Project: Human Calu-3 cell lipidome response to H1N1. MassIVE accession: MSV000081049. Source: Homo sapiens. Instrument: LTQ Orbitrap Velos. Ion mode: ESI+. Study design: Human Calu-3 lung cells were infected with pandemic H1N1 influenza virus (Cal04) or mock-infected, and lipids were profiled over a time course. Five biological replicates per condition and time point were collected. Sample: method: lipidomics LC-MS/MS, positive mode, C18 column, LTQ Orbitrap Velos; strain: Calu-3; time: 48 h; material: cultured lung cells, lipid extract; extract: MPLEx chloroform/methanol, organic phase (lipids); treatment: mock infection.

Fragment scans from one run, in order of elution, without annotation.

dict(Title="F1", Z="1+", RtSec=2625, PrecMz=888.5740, m_z=np.array([524.418, 606.436, 624.393, 628.315, 671.226, 703.661, 726.383, 744.644, 766.407, 768.765, 775.427, 801.694, 804.499, 810.904, 814.718, 828.448, 829.513, 832.500, 845.457, 861.471, 870.617, 879.470]), I=np.array([6, 6, 15, 9, 10, 8, 6, 10, 8, 14, 7, 100, 9, 13, 8, 8, 12, 14, 6, 6, 29, 7]))

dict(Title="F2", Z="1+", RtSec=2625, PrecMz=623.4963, m_z=np.array([91.053, 93.069, 95.084, 97.100, 105.069, 107.084, 109.100, 117.068, 119.084, 121.100, 123.115, 129.068, 131.084, 133.099, 143.084, 145.099, 147.115, 157.099, 159.114, 184.071, 313.270, 623.494]), I=np.array([65, 48, 100, 16, 51, 23, 62, 47, 54, 27, 27, 26, 62, 29, 24, 34, 22, 18, 27, 22, 20, 72]))

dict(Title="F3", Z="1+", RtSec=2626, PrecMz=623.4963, m_z=np.array([159.069, 183.197, 184.104, 197.177, 239.293, 293.275, 297.189, 311.225, 313.281, 336.343, 337.309, 339.362, 367.246, 434.185, 435.221, 509.334, 510.270, 511.311, 566.287, 567.240, 605.385, 606.346]), I=np.array([9, 8, 6, 8, 9, 7, 6, 9, 51, 7, 21, 8, 14, 10, 8, 6, 11, 15, 9, 100, 13, 7]))

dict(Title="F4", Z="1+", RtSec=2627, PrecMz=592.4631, m_z=np.array([104.106, 124.998, 184.071, 592.462]), I=np.array([100, 4, 17, 41]))

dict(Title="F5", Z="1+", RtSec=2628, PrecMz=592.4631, m_z=np.array([184.079, 391.334, 409.942, 448.470, 494.528, 505.384, 515.220, 522.094, 531.351, 533.442, 534.313, 547.351, 549.464, 550.329, 551.202, 557.380, 573.850, 574.535, 575.431, 576.568, 582.467, 584.308]), I=np.array([14, 7, 4, 5, 6, 6, 7, 100, 18, 11, 11, 12, 5, 5, 9, 6, 24, 50, 38, 5, 5, 14]))

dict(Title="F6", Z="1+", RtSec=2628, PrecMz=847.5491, m_z=np.array([92.892, 97.064, 130.867, 163.086, 184.071, 205.156, 219.171, 280.970, 293.177, 298.990, 304.151, 311.254, 313.267, 324.322, 334.171, 377.860, 436.743, 466.338, 549.481, 552.323, 634.679, 703.406]), I=np.array([6, 8, 6, 7, 28, 20, 100, 12, 9, 26, 5, 14, 18, 5, 8, 5, 5, 5, 16, 6, 6, 8]))

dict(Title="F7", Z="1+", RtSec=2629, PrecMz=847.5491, m_z=np.array([219.111, 299.003, 429.124, 517.201, 519.294, 552.467, 587.471, 591.255, 593.147, 605.386, 609.037, 611.273, 623.582, 662.725, 703.491, 770.492, 787.485, 788.612, 798.484, 803.852, 829.498, 830.495]), I=np.array([33, 64, 19, 26, 33, 71, 18, 16, 16, 26, 24, 18, 29, 24, 43, 100, 25, 39, 23, 28, 58, 26]))

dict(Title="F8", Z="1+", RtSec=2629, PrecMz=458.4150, m_z=np.array([98.095, 116.106, 156.136, 174.147, 325.306, 440.405, 458.415]), I=np.array([4, 4, 22, 100, 60, 5, 67]))

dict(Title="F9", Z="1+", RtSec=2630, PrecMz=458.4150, m_z=np.array([156.092, 174.044, 325.279, 440.395, 441.340, 458.416]), I=np.array([5, 40, 100, 16, 7, 64]))

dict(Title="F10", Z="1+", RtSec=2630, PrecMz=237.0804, m_z=np.array([116.967, 134.977, 152.987, 195.034, 237.080]), I=np.array([78, 11, 3, 100, 7]))

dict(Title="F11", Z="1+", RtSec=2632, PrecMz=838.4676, m_z=np.array([184.194, 484.374, 502.244, 554.534, 601.476, 602.422, 620.363, 621.356, 631.739, 637.543, 653.589, 708.337, 718.409, 740.584, 751.509, 764.726, 778.439, 779.609, 781.364, 782.527, 808.623, 820.515]), I=np.array([15, 10, 10, 13, 16, 49, 87, 10, 19, 9, 39, 10, 10, 21, 27, 10, 52, 91, 17, 100, 9, 22]))

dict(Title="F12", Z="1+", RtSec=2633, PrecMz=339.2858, m_z=np.array([93.069, 95.085, 97.064, 97.100, 107.084, 109.100, 111.079, 111.116, 121.100, 123.115, 125.095, 125.131, 135.115, 139.110, 149.131, 151.146, 153.126, 163.146, 177.162, 247.239, 265.250, 339.286]), I=np.array([7, 32, 4, 25, 9, 21, 5, 14, 22, 10, 4, 3, 23, 5, 13, 3, 4, 6, 4, 7, 7, 100]))

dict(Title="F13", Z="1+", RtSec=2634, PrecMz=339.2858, m_z=np.array([109.127, 111.109, 121.117, 123.135, 125.069, 135.060, 149.075, 151.101, 163.192, 205.084, 227.148, 247.207, 265.200, 267.325, 279.200, 281.093, 293.269, 297.242, 303.170, 304.294, 321.272, 322.312]), I=np.array([8, 6, 14, 9, 8, 23, 7, 7, 6, 6, 5, 33, 68, 10, 5, 7, 7, 5, 25, 8, 100, 32]))

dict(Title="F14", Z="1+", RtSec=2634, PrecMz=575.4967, m_z=np.array([93.069, 95.085, 97.100, 107.084, 109.100, 111.079, 111.116, 113.095, 121.100, 123.115, 135.115, 137.131, 149.130, 151.146, 153.126, 163.146, 177.161, 219.208, 237.218, 247.239, 265.249, 575.496]), I=np.array([11, 53, 29, 13, 34, 4, 14, 5, 37, 22, 39, 12, 19, 6, 4, 9, 4, 10, 24, 7, 22, 100]))

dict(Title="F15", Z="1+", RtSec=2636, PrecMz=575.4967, m_z=np.array([123.108, 135.047, 149.121, 163.170, 219.233, 237.128, 238.156, 247.157, 265.195, 266.233, 293.298, 303.307, 321.350, 322.321, 501.450, 502.482, 515.308, 517.471, 519.419, 557.374, 558.341, 559.324]), I=np.array([6, 15, 17, 9, 20, 80, 8, 19, 100, 17, 16, 9, 43, 8, 48, 8, 8, 6, 9, 43, 20, 16]))

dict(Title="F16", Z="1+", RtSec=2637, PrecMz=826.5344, m_z=np.array([184.050, 243.090, 508.581, 606.598, 619.582, 641.676, 643.647, 646.511, 708.799, 738.925, 739.658, 740.503, 757.469, 762.608, 766.684, 767.658, 770.527, 783.611, 794.663, 808.715, 820.159, 826.542]), I=np.array([31, 9, 6, 16, 11, 17, 6, 65, 7, 8, 12, 7, 8, 9, 17, 40, 7, 6, 9, 55, 11, 100]))

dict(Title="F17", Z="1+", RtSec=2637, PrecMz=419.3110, m_z=np.array([98.881, 117.068, 149.021, 153.052, 176.882, 188.179, 203.054, 215.183, 235.920, 266.169, 267.037, 272.304, 402.746, 409.767]), I=np.array([2, 4, 100, 4, 3, 2, 2, 3, 2, 3, 2, 3, 2, 2]))

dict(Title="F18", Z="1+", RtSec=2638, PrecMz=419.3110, m_z=np.array([127.075, 149.068, 155.181, 167.075, 225.267, 247.161, 265.202, 275.096, 289.166, 293.195, 297.206, 303.091, 359.257, 401.377, 402.249]), I=np.array([43, 22, 2, 2, 2, 3, 4, 100, 3, 31, 2, 3, 5, 8, 5]))

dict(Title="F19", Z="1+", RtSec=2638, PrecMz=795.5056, m_z=np.array([95.085, 120.965, 176.990, 184.071, 185.075, 195.000, 337.270, 339.285, 359.251, 361.267, 439.214, 441.233, 457.227, 459.242]), I=np.array([3, 65, 2, 17, 2, 10, 92, 100, 23, 12, 2, 3, 64, 64]))

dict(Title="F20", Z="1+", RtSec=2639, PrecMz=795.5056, m_z=np.array([337.300, 339.288, 359.204, 361.353, 457.226, 459.218, 485.367, 736.570, 777.467]), I=np.array([4, 6, 4, 3, 100, 95, 2, 4, 11]))

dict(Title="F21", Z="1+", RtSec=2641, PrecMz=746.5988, m_z=np.array([184.010, 339.270, 364.252, 383.277, 390.359, 482.441, 547.395, 561.558, 605.595, 687.500, 703.573, 711.470, 728.498, 729.402]), I=np.array([100, 2, 5, 3, 3, 2, 2, 2, 16, 11, 3, 2, 9, 6]))

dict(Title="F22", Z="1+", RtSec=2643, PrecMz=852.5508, m_z=np.array([97.910, 180.857, 184.071, 200.886, 207.996, 270.224, 286.988, 384.149, 416.173, 453.341, 502.184, 634.334, 637.430, 651.618, 651.795, 669.535, 721.419, 738.345, 765.446, 792.486, 795.415, 796.441]), I=np.array([5, 7, 100, 6, 6, 6, 18, 8, 13, 5, 5, 28, 5, 6, 6, 6, 5, 7, 8, 20, 8, 12]))

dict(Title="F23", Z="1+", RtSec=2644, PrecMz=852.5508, m_z=np.array([287.012, 541.059, 586.396, 597.347, 634.386, 667.679, 669.699, 672.696, 710.488, 725.603, 740.120, 754.626, 764.547, 765.605, 767.588, 792.587, 793.668, 794.593, 795.566, 796.550, 808.849, 834.342]), I=np.array([59, 11, 13, 10, 74, 26, 38, 11, 35, 12, 22, 17, 21, 35, 16, 100, 93, 11, 26, 39, 13, 33]))

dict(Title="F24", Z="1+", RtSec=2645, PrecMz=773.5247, m_z=np.array([183.947, 339.270, 395.386, 509.460, 533.551, 537.553, 601.821, 614.365, 622.321, 625.313, 641.398, 649.479, 713.482, 714.564, 715.556, 727.572, 729.820, 730.436, 735.299, 737.557, 755.389, 756.727]), I=np.array([100, 19, 15, 18, 37, 10, 13, 19, 14, 16, 11, 24, 28, 43, 20, 21, 20, 32, 15, 22, 65, 17]))

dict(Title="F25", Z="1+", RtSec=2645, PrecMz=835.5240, m_z=np.array([98.893, 115.073, 142.946, 184.071, 185.073, 207.995, 428.235, 444.120, 464.227, 478.718, 479.180, 652.591, 747.484, 748.485]), I=np.array([4, 3, 4, 62, 7, 8, 4, 3, 5, 4, 8, 10, 9, 100]))

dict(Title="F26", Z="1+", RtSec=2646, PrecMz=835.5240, m_z=np.array([399.395, 475.305, 479.221, 480.186, 481.321, 497.317, 498.580, 499.257, 636.538, 647.333, 650.451, 652.701, 661.490, 700.383, 737.676, 748.603, 750.555, 761.454, 775.541, 776.772, 780.432, 817.531]), I=np.array([5, 7, 12, 5, 3, 6, 6, 8, 15, 3, 4, 5, 3, 5, 9, 100, 13, 5, 4, 35, 3, 24]))

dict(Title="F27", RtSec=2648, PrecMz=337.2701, m_z=np.array([91.053, 93.069, 95.085, 97.064, 97.100, 105.069, 107.084, 109.100, 119.084, 121.100, 123.115, 133.100, 135.115, 137.131, 147.115, 149.131, 161.130, 163.146, 175.146, 245.223, 263.234, 337.270]), I=np.array([8, 16, 56, 5, 15, 9, 16, 38, 13, 18, 24, 16, 13, 8, 12, 8, 12, 7, 8, 5, 10, 100]))

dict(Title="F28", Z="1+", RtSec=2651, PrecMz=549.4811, m_z=np.array([93.069, 95.085, 97.100, 99.080, 107.084, 109.100, 111.116, 121.100, 123.115, 125.095, 135.115, 137.131, 139.110, 149.131, 151.146, 163.146, 219.208, 237.218, 239.234, 377.393, 395.402, 549.481]), I=np.array([5, 41, 14, 4, 5, 27, 7, 31, 18, 6, 27, 13, 7, 9, 3, 3, 15, 16, 13, 10, 4, 100]))

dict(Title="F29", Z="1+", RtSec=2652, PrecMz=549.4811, m_z=np.array([121.066, 123.118, 135.095, 137.112, 149.176, 181.139, 219.218, 237.199, 239.187, 265.225, 293.213, 313.210, 475.570, 489.323, 491.246, 493.434, 503.455, 531.451, 532.536, 540.484, 541.212, 549.476]), I=np.array([5, 3, 10, 4, 6, 2, 17, 37, 22, 5, 4, 16, 3, 4, 5, 3, 3, 47, 11, 4, 3, 100]))

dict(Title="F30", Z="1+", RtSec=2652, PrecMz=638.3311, m_z=np.array([184.071, 185.074, 186.075, 337.019, 393.082, 394.081, 525.172, 526.177, 581.236, 582.238]), I=np.array([100, 31, 15, 2, 3, 2, 4, 12, 4, 38]))

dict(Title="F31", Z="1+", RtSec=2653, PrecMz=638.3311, m_z=np.array([183.979, 184.977, 186.068, 526.289, 578.596, 581.301, 582.278, 620.536, 621.370, 629.319]), I=np.array([23, 9, 3, 3, 2, 11, 100, 7, 13, 4]))

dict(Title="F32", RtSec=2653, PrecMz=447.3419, m_z=np.array([95.055, 95.085, 106.131, 149.021, 272.056, 273.741, 307.677, 407.784, 417.077]), I=np.array([6, 7, 6, 100, 7, 6, 7, 14, 7]))

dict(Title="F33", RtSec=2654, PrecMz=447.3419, m_z=np.array([141.180, 149.151, 167.012, 211.195, 289.145, 293.148, 307.121, 345.110, 355.259, 360.059, 369.178, 371.319, 383.444, 385.201, 387.384, 391.116, 411.313, 412.135, 419.263, 429.334, 430.264, 431.159]), I=np.array([58, 4, 14, 18, 100, 6, 78, 4, 5, 8, 5, 8, 4, 4, 4, 9, 7, 4, 4, 57, 18, 20]))

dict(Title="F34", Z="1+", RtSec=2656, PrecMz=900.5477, m_z=np.array([90.943, 96.989, 175.094, 175.102, 181.955, 184.071, 301.060, 317.153, 369.227, 463.216, 488.170, 643.808, 681.544, 737.528, 738.530, 739.525, 757.707, 840.523]), I=np.array([5, 6, 5, 5, 5, 100, 6, 6, 5, 12, 6, 7, 7, 35, 85, 11, 6, 6]))

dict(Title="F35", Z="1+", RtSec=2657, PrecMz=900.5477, m_z=np.array([361.093, 547.432, 548.455, 639.902, 640.533, 715.724, 737.853, 738.637, 739.715, 752.814, 778.492, 780.648, 782.610, 813.462, 815.699, 831.627, 842.474, 855.627, 857.792, 868.618, 882.413, 883.453]), I=np.array([15, 11, 11, 17, 77, 29, 100, 71, 14, 17, 14, 26, 11, 36, 36, 15, 62, 11, 15, 28, 71, 47]))

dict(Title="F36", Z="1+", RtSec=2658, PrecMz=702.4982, m_z=np.array([184.023, 219.215, 220.081, 306.071, 346.258, 364.280, 484.164, 503.405, 524.326, 629.679, 643.547, 644.477, 646.387, 684.378, 685.508]), I=np.array([100, 5, 3, 7, 2, 11, 29, 8, 14, 3, 8, 2, 2, 7, 10]))

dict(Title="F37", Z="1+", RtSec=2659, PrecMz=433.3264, m_z=np.array([98.983, 149.021, 208.951, 210.947]), I=np.array([100, 24, 12, 18]))

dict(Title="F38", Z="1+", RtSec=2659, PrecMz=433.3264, m_z=np.array([85.109, 99.070, 127.063, 141.082, 148.922, 208.936, 210.895, 275.072, 289.053, 293.204, 307.220, 318.951, 320.855, 321.937, 322.899, 323.849, 377.126, 415.445, 416.345]), I=np.array([6, 6, 25, 24, 6, 6, 8, 48, 48, 6, 6, 17, 100, 4, 81, 3, 3, 6, 5]))

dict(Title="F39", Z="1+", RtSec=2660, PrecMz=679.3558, m_z=np.array([133.084, 175.078, 184.071, 185.075, 224.228, 248.205, 309.275, 349.964, 428.790, 521.392, 603.706]), I=np.array([15, 4, 100, 10, 4, 4, 10, 3, 4, 5, 4]))

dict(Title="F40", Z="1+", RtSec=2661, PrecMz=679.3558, m_z=np.array([184.078, 185.062, 307.227, 339.220, 345.236, 511.376, 534.227, 546.415, 560.520, 566.418, 567.351, 580.049, 581.526, 593.793, 616.788, 617.569, 619.482, 628.018, 629.768, 661.430, 662.528, 669.945]), I=np.array([41, 9, 10, 9, 16, 11, 12, 13, 13, 9, 14, 15, 12, 10, 9, 9, 42, 9, 15, 56, 100, 11]))

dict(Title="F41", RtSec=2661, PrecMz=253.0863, m_z=np.array([95.085, 98.984, 108.925, 109.100, 116.967, 121.100, 123.115, 126.936, 132.961, 150.954, 150.972, 168.982, 193.000, 195.034, 196.166, 197.115, 211.028, 217.191, 229.921, 235.165, 235.201, 239.916]), I=np.array([7, 4, 40, 7, 30, 4, 5, 13, 17, 13, 5, 100, 17, 32, 5, 5, 13, 4, 23, 6, 4, 8]))

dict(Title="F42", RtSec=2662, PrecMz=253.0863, m_z=np.array([59.083, 115.071, 123.087, 137.097, 141.150, 147.121, 151.193, 165.118, 168.992, 175.070, 177.070, 179.171, 193.001, 194.974, 195.888, 207.140, 209.171, 210.935, 217.191, 225.216, 235.118, 236.141]), I=np.array([28, 3, 4, 2, 5, 3, 5, 3, 7, 7, 9, 3, 25, 100, 2, 11, 3, 85, 15, 5, 76, 5]))

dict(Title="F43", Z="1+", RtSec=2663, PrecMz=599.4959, m_z=np.array([173.089, 243.198, 247.270, 265.221, 271.182, 311.198, 313.241, 333.198, 337.259, 339.244, 368.887, 401.385, 453.462, 507.540, 525.523, 539.227, 541.340, 564.387, 581.354, 582.814, 590.268, 590.908]), I=np.array([4, 3, 4, 6, 9, 51, 100, 4, 9, 68, 3, 3, 6, 5, 4, 14, 6, 4, 20, 7, 5, 4]))

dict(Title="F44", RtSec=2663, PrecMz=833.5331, m_z=np.array([92.905, 95.083, 124.998, 132.936, 152.105, 184.071, 185.075, 203.051, 208.228, 218.784, 283.015, 284.019, 285.020, 326.258, 379.984, 431.225, 495.179, 497.194, 551.485, 650.509, 746.470, 759.416]), I=np.array([2, 2, 4, 2, 6, 100, 10, 4, 3, 2, 59, 23, 14, 2, 2, 3, 8, 6, 11, 9, 14, 12]))

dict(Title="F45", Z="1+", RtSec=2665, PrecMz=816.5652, m_z=np.array([124.998, 184.071, 185.075, 219.172, 220.175, 264.265, 378.199, 379.202, 380.205, 415.275, 416.278, 423.266, 424.272, 461.199, 463.212, 479.214, 481.230, 598.365, 816.556]), I=np.array([3, 100, 4, 8, 6, 9, 4, 4, 2, 2, 2, 6, 5, 2, 3, 2, 2, 4, 57]))

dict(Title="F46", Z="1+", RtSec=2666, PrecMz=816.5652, m_z=np.array([184.043, 380.275, 415.351, 416.249, 423.349, 424.319, 461.186, 463.183, 474.582, 479.293, 481.139, 489.298, 492.423, 560.403, 596.433, 597.443, 598.465, 631.654, 757.596, 780.855, 798.531, 799.617]), I=np.array([11, 6, 8, 6, 4, 5, 100, 92, 4, 13, 5, 3, 4, 4, 4, 7, 19, 23, 6, 3, 14, 13]))

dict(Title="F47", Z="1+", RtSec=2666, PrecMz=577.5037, m_z=np.array([93.069, 95.085, 96.088, 97.100, 107.084, 109.100, 110.103, 111.116, 121.100, 122.103, 123.115, 124.119, 135.115, 136.119, 137.131, 149.130, 150.134, 237.218, 238.221, 265.249, 266.253, 577.503]), I=np.array([15, 71, 16, 45, 16, 49, 15, 22, 61, 23, 27, 11, 56, 23, 14, 24, 12, 19, 19, 19, 19, 100]))

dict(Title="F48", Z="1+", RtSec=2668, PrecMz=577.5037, m_z=np.array([135.014, 149.041, 163.135, 219.255, 220.197, 237.138, 238.207, 239.215, 248.179, 265.201, 266.182, 267.249, 295.272, 321.267, 322.220, 502.470, 503.573, 519.428, 559.280, 560.338, 569.141, 577.507]), I=np.array([7, 8, 6, 9, 12, 26, 33, 12, 14, 54, 36, 10, 6, 15, 12, 18, 8, 6, 28, 20, 17, 100]))

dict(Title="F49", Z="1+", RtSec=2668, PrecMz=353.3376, m_z=np.array([95.084, 97.100, 100.075, 103.074, 107.083, 109.100, 111.116, 116.967, 121.100, 123.115, 135.116, 137.131, 149.130, 156.136, 159.014, 206.930, 279.696, 283.165, 285.276, 330.919, 335.233, 353.333]), I=np.array([21, 10, 8, 6, 6, 20, 11, 21, 8, 16, 13, 9, 8, 11, 7, 5, 6, 5, 100, 11, 6, 17]))

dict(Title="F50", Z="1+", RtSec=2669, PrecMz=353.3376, m_z=np.array([95.096, 149.039, 151.111, 156.201, 165.099, 175.022, 199.246, 203.028, 213.126, 219.072, 227.134, 239.063, 265.183, 283.159, 285.281, 293.116, 294.086, 295.350, 307.197, 311.269, 317.276, 336.329]), I=np.array([3, 3, 4, 4, 2, 4, 4, 3, 3, 5, 4, 4, 7, 16, 100, 6, 3, 2, 6, 9, 10, 10]))

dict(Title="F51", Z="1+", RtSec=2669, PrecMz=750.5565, m_z=np.array([100.111, 184.071, 185.075, 750.555]), I=np.array([2, 100, 3, 25]))

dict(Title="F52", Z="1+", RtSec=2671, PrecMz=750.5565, m_z=np.array([184.012, 390.214, 478.338, 479.182, 496.362, 609.465, 652.648, 691.604, 732.043, 732.655]), I=np.array([36, 2, 41, 3, 100, 3, 2, 7, 5, 7]))

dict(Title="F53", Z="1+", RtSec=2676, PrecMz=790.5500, m_z=np.array([184.073, 184.972, 452.347, 463.546, 506.102, 550.314, 567.554, 571.525, 591.359, 605.648, 607.066, 646.296, 649.520, 667.625, 717.972, 729.458, 730.516, 731.636, 754.541, 772.645, 773.619, 777.883]), I=np.array([17, 9, 7, 7, 7, 13, 5, 6, 24, 100, 9, 8, 8, 8, 7, 9, 10, 35, 9, 23, 32, 8]))

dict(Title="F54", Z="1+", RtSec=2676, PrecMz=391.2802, m_z=np.array([113.101, 148.931, 167.034, 260.975, 279.156, 373.368]), I=np.array([25, 82, 15, 23, 100, 7]))

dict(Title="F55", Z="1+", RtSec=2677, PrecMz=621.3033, m_z=np.array([147.115, 159.078, 193.039, 213.161, 215.140, 223.049, 227.197, 231.074, 241.192, 243.170, 244.994, 271.202, 279.111, 295.105, 335.173, 377.085, 397.058, 433.148, 453.117, 509.178, 565.244, 621.301]), I=np.array([3, 4, 3, 4, 11, 12, 2, 2, 2, 3, 2, 21, 17, 1, 14, 3, 2, 28, 15, 29, 3, 100]))

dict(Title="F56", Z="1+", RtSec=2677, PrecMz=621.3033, m_z=np.array([215.033, 227.167, 238.995, 241.178, 271.106, 279.158, 281.144, 295.224, 335.113, 377.223, 415.163, 433.127, 453.136, 509.154, 565.236, 603.407, 604.388]), I=np.array([2, 2, 2, 10, 12, 9, 4, 2, 24, 3, 3, 37, 4, 54, 100, 4, 2]))

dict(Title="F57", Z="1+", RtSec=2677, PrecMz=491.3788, m_z=np.array([98.983, 155.008, 184.071, 224.976, 280.255, 343.808, 386.012, 389.963, 403.774]), I=np.array([31, 100, 7, 8, 5, 5, 4, 5, 5]))

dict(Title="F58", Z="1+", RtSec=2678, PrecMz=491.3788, m_z=np.array([154.956, 189.887, 207.099, 299.207, 357.147, 383.128, 401.183, 402.982, 406.663, 417.439, 420.492, 431.407, 433.261, 435.076, 442.906, 446.288, 447.417, 464.410, 468.411, 473.406, 474.250, 482.719]), I=np.array([52, 9, 8, 8, 9, 9, 13, 10, 8, 17, 10, 41, 22, 28, 10, 22, 11, 24, 15, 100, 27, 24]))

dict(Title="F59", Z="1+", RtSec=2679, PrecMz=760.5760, m_z=np.array([183.976, 496.420, 505.143, 522.411, 547.455, 575.531, 619.524, 702.596, 742.613, 743.453]), I=np.array([100, 2, 2, 2, 3, 4, 12, 2, 21, 4]))

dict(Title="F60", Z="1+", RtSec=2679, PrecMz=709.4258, m_z=np.array([133.084, 146.980, 173.908, 184.071, 185.074, 186.076, 205.985, 262.250, 263.253, 264.265, 300.301, 328.911, 364.764, 372.241, 461.427, 481.276, 526.453, 650.436]), I=np.array([8, 10, 4, 100, 18, 7, 3, 40, 7, 8, 3, 3, 3, 3, 3, 3, 14, 4]))

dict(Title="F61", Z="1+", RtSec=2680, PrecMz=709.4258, m_z=np.array([184.065, 185.071, 185.958, 262.208, 424.450, 482.424, 483.423, 526.937, 528.592, 529.639, 532.439, 546.809, 575.412, 589.737, 611.608, 633.076, 648.677, 650.441, 690.804, 691.582, 692.528, 700.785]), I=np.array([27, 23, 13, 13, 15, 100, 31, 18, 25, 29, 15, 13, 13, 15, 17, 23, 14, 69, 66, 51, 45, 43]))

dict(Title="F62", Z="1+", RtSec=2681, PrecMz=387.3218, m_z=np.array([91.053, 93.069, 95.085, 97.100, 103.053, 105.069, 109.100, 111.116, 119.084, 121.063, 121.100, 123.116, 125.131, 131.084, 137.131, 151.146, 165.162, 179.178, 249.255, 267.265, 368.379, 369.389]), I=np.array([3, 4, 100, 43, 2, 52, 71, 26, 3, 17, 3, 38, 4, 3, 17, 5, 3, 2, 6, 12, 2, 6]))

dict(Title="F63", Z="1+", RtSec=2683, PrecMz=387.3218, m_z=np.array([95.113, 105.029, 109.106, 111.141, 123.141, 137.123, 151.109, 249.246, 267.248, 369.339]), I=np.array([4, 12, 4, 4, 3, 4, 3, 11, 100, 13]))
